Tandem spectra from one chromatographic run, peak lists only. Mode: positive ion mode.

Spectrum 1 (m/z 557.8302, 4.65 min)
strong (>30%): 133.088 144.074 177.111
medium (5-30%): 131.066

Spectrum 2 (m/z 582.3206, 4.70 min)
strong (>30%): 582.322
medium (5-30%): 133.082 144.074 166.090 579.306 579.810
weak (<5%): 580.322

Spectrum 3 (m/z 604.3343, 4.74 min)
strong (>30%): 604.333
medium (5-30%): 133.089 144.076 177.106 601.836 602.329
weak (<5%): 178.118

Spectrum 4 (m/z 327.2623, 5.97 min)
strong (>30%): 327.263
medium (5-30%): 283.238

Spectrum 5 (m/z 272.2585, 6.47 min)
strong (>30%): 272.259
medium (5-30%): 104.071

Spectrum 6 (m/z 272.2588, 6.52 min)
strong (>30%): 272.258
medium (5-30%): 104.071

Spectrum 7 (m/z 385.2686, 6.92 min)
strong (>30%): 185.092 203.103
medium (5-30%): 116.068 126.079 129.101 155.081 157.095 175.107 186.094 254.244
weak (<5%): 102.055 114.054 141.102

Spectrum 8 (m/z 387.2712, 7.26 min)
strong (>30%): 254.247 387.271
medium (5-30%): 282.278
weak (<5%): 136.919 255.248

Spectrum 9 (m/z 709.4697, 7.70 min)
strong (>30%): 709.469

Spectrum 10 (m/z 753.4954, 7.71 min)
strong (>30%): 399.180 753.495
medium (5-30%): 400.184

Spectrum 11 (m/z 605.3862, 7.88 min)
strong (>30%): 605.388
weak (<5%): 309.287

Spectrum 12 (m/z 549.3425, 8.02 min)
strong (>30%): 473.344
medium (5-30%): 133.086 177.112 283.175 451.363 547.380 549.338
weak (<5%): 169.197 213.221 221.133 257.240 258.247 333.183 452.365

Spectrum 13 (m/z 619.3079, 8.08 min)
strong (>30%): 619.310
medium (5-30%): 499.359

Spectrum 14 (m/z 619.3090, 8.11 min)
strong (>30%): 619.309
medium (5-30%): 499.360
weak (<5%): 239.092 500.363

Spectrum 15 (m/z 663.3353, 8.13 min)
strong (>30%): 663.336
medium (5-30%): 543.387
weak (<5%): 133.083 544.381 563.400 583.378 661.449

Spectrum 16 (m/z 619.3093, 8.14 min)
strong (>30%): 619.309
medium (5-30%): 499.354
weak (<5%): 169.195 177.109 221.143 371.226 539.353

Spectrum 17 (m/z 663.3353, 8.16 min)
strong (>30%): 663.333
medium (5-30%): 543.388
weak (<5%): 133.082 177.109 544.387 561.393 563.399 661.394

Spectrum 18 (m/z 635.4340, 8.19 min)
strong (>30%): 635.433
medium (5-30%): 309.278 633.339
weak (<5%): 177.112 539.418

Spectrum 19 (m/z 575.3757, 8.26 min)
strong (>30%): 575.375
weak (<5%): 575.286

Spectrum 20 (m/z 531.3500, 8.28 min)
strong (>30%): 531.349
weak (<5%): 331.171

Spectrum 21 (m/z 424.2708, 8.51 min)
strong (>30%): 324.326
medium (5-30%): 383.184 424.273
weak (<5%): 325.323 421.269

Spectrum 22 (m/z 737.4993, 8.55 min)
strong (>30%): 737.501
weak (<5%): 188.102

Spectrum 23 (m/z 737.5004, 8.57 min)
strong (>30%): 737.497

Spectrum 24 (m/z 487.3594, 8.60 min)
strong (>30%): 487.359
weak (<5%): 352.308

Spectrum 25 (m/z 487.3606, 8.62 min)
strong (>30%): 487.360
weak (<5%): 352.317 485.334

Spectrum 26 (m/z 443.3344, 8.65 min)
strong (>30%): 443.334
medium (5-30%): 185.092
weak (<5%): 203.097

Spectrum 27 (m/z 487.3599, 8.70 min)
strong (>30%): 487.359
weak (<5%): 352.318

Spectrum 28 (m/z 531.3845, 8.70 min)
strong (>30%): 531.384
medium (5-30%): 473.345

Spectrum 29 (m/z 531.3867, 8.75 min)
strong (>30%): 531.388

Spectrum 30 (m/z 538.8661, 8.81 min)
strong (>30%): 133.088 177.112 255.235 283.262 333.184 340.323

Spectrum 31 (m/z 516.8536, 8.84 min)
strong (>30%): 133.085 144.075 166.087 177.111 221.142 333.189 377.218 463.263

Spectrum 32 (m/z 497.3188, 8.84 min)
strong (>30%): 497.320
medium (5-30%): 133.084 289.163 333.191 427.204

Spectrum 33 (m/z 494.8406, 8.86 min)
strong (>30%): 133.086 144.076 166.088 177.115 221.138 289.162 333.188 377.218 419.218 427.215

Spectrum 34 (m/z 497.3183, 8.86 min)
strong (>30%): 497.318
medium (5-30%): 133.087 144.078 166.090 177.111 333.193 377.215 427.213 494.809
weak (<5%): 481.269

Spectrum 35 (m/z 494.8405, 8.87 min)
strong (>30%): 133.087 144.079 166.092 177.112 188.108 289.161 333.188 377.219 427.213
medium (5-30%): 251.080

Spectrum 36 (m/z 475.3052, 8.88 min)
strong (>30%): 473.345 475.304
medium (5-30%): 133.086 144.077 166.090 177.112 312.297 375.217 377.215 472.303

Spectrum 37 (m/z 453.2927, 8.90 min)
strong (>30%): 453.292
medium (5-30%): 133.086 369.291 370.303

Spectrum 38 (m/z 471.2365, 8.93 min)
strong (>30%): 471.236
medium (5-30%): 142.939 391.277

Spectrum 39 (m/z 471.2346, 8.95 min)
strong (>30%): 471.234
medium (5-30%): 142.938
weak (<5%): 347.247

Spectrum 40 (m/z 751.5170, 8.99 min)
strong (>30%): 751.516

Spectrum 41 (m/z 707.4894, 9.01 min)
strong (>30%): 707.490

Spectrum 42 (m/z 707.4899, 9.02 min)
strong (>30%): 707.490

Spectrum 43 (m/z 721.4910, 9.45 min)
strong (>30%): 133.085 283.262
medium (5-30%): 144.078 166.089 177.110 284.268 333.186

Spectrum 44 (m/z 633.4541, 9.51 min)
strong (>30%): 633.455
medium (5-30%): 283.262

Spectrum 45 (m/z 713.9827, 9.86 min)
strong (>30%): 133.086 144.076 166.089 177.113 188.101 443.289
medium (5-30%): 124.078 221.138 232.130 333.184 377.210 419.220 421.237 499.349

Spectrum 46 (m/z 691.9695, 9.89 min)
strong (>30%): 133.086 144.076 166.087 177.112 188.103 221.138 377.214 419.224 443.294
medium (5-30%): 102.067 199.128 210.118 333.183 421.239

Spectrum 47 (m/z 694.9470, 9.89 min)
strong (>30%): 694.948
medium (5-30%): 133.085 166.089 421.241 691.501 692.496
weak (<5%): 144.078 333.192 377.213

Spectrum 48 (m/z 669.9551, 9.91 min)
strong (>30%): 133.085 144.075 166.088 177.111 178.112 188.106 377.213
medium (5-30%): 199.095 221.136 300.225 333.189 375.198 421.231 479.243

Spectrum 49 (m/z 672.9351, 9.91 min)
strong (>30%): 672.937
medium (5-30%): 133.086 144.076 166.091 333.193
weak (<5%): 177.111 210.114 311.294 377.210 419.227 455.340

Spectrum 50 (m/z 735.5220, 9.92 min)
strong (>30%): 735.522
weak (<5%): 133.088

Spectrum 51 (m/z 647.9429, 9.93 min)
strong (>30%): 133.086 144.075 166.090 177.113 188.102 221.139 333.185 377.212
medium (5-30%): 134.087 378.209 421.240 471.319 485.336

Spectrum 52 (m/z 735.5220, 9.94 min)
strong (>30%): 735.522
medium (5-30%): 650.426

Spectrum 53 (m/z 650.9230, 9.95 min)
strong (>30%): 650.922
medium (5-30%): 133.087 177.112 421.235 647.470 648.469
weak (<5%): 144.075 166.088 188.101 210.113 221.137 265.160 377.217 378.225

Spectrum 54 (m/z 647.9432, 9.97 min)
strong (>30%): 133.086 144.077 166.087 177.112 377.217 413.275 471.316 646.415

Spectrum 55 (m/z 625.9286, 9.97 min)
strong (>30%): 133.086 144.076 177.113
medium (5-30%): 166.091 188.098 210.119 221.139 283.264 300.222 333.188 377.215 421.236 463.255 515.359

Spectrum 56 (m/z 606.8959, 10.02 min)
strong (>30%): 603.443 604.447 606.895
weak (<5%): 133.083 144.078 166.089 178.117 221.143 283.261 377.213

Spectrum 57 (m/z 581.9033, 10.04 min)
strong (>30%): 133.086 177.113 283.263 284.268
medium (5-30%): 144.077 145.078 166.090 210.123 221.138 377.214 419.222 421.239 441.328 523.287

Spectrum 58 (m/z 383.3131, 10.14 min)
strong (>30%): 383.314
medium (5-30%): 368.389
weak (<5%): 338.378

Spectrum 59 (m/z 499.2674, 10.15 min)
strong (>30%): 499.267
medium (5-30%): 142.939 419.307
weak (<5%): 375.282 379.321 496.336

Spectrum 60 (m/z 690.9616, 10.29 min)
strong (>30%): 311.293
medium (5-30%): 133.086 144.076 177.109 312.296 421.239
weak (<5%): 232.128

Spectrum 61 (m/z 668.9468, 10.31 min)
strong (>30%): 311.294 312.297
medium (5-30%): 133.086 144.077 166.088 177.114 377.219
weak (<5%): 117.095 210.114 313.299 331.175 333.184

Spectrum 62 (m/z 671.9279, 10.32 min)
strong (>30%): 311.294 671.926
medium (5-30%): 133.085 166.086 177.109 312.296 313.300 377.212
weak (<5%): 188.101

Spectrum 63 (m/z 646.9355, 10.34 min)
strong (>30%): 311.293
medium (5-30%): 133.086 312.296
weak (<5%): 144.076 166.088 177.114 313.302 377.217 421.234 613.327

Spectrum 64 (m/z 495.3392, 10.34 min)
strong (>30%): 495.339

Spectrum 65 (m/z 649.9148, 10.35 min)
strong (>30%): 311.294 649.913
medium (5-30%): 133.084 144.077 166.090 188.100 312.297 573.433
weak (<5%): 177.114 210.119

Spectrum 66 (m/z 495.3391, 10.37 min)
strong (>30%): 495.339
weak (<5%): 173.155

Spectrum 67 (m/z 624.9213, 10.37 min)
strong (>30%): 311.295
medium (5-30%): 133.087 144.077 177.112 312.298
weak (<5%): 166.089 188.096 313.294 378.225 513.343 613.348

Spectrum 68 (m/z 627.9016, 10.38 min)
strong (>30%): 311.294 627.900
medium (5-30%): 133.084 188.103 309.283 312.297 313.301 377.219

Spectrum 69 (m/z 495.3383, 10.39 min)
strong (>30%): 495.338
medium (5-30%): 173.152

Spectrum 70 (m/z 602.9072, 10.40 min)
strong (>30%): 311.293 312.298
medium (5-30%): 133.086 166.087 177.109 313.301 421.254

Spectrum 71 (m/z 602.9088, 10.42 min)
strong (>30%): 311.294
medium (5-30%): 166.094 312.296
weak (<5%): 221.137 377.219

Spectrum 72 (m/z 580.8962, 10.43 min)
strong (>30%): 311.292
medium (5-30%): 133.085 177.114 312.298 313.298

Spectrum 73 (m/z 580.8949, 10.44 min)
strong (>30%): 311.293
medium (5-30%): 166.087 312.296 313.298 333.186

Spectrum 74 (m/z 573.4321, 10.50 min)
strong (>30%): 573.432

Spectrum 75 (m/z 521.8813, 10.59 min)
strong (>30%): 173.154 309.279

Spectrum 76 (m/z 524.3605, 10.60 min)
strong (>30%): 524.360
medium (5-30%): 173.153
weak (<5%): 177.109 371.244

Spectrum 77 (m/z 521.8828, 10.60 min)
strong (>30%): 173.154 177.111 387.271 445.315

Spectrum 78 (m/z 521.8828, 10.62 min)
strong (>30%): 115.110 117.090 173.152 311.220 387.271 447.306

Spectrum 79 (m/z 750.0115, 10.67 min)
strong (>30%): 133.086 144.077 166.091 177.112 188.101 479.247

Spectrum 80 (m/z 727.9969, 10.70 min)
strong (>30%): 133.086 144.076 155.096 166.089 177.113 188.102 210.121 221.139 232.125 421.240
medium (5-30%): 254.142 333.186 377.211 515.357

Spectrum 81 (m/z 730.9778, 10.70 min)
strong (>30%): 730.977
medium (5-30%): 133.086 144.078 166.089 177.110 221.139
weak (<5%): 188.103 210.115 232.135 243.119 333.187 377.220 728.504 728.990

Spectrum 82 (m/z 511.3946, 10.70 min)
strong (>30%): 511.395
weak (<5%): 115.115 173.153

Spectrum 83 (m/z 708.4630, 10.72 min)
strong (>30%): 708.463
medium (5-30%): 133.086 144.077 166.090
weak (<5%): 134.091 177.112 188.105 221.134 265.168 347.172 377.216 419.232 421.239 529.372

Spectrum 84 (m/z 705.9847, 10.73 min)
strong (>30%): 102.064 133.086 144.077 166.089 177.110 188.102 210.116 221.139 287.145
medium (5-30%): 178.116 333.190 377.215 421.242 485.328

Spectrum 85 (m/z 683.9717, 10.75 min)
strong (>30%): 133.087 144.078 166.089 177.112 188.102 221.140 333.189 377.219
medium (5-30%): 117.092 190.117 199.125 210.116 463.255 657.354

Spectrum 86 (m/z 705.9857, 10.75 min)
strong (>30%): 117.092 133.087 144.079 166.087 177.112 178.116 188.101 221.139 254.141 499.367

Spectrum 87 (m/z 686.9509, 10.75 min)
strong (>30%): 686.951
medium (5-30%): 133.086 144.078 166.087 177.113
weak (<5%): 188.102 210.114 221.137 232.132 333.188 377.216 421.233

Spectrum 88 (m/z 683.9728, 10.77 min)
strong (>30%): 117.089 122.061 133.085 144.076 166.090 177.112 188.104 210.115 333.187 421.237 471.323
medium (5-30%): 124.082 221.139 611.328

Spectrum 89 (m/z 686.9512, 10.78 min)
strong (>30%): 686.951
medium (5-30%): 133.085 144.076 166.087 177.112 188.105
weak (<5%): 377.220 421.240 427.303

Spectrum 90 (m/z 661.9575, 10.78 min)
strong (>30%): 133.087 144.076 166.090 177.113 377.214
medium (5-30%): 122.060 139.147 188.102 210.115 221.136 333.191 463.251 513.383 657.370

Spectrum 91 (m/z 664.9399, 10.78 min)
strong (>30%): 664.939
medium (5-30%): 133.087 144.076 177.109 333.187
weak (<5%): 166.090 178.116 188.100 265.158 289.160 377.212 413.292 500.363 657.355

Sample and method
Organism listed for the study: Homo sapiens
Acquired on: maXis
Preparation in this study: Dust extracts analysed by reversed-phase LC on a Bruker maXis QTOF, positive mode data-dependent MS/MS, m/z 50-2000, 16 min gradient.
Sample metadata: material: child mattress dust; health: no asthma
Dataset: Mattress Dust
Accession: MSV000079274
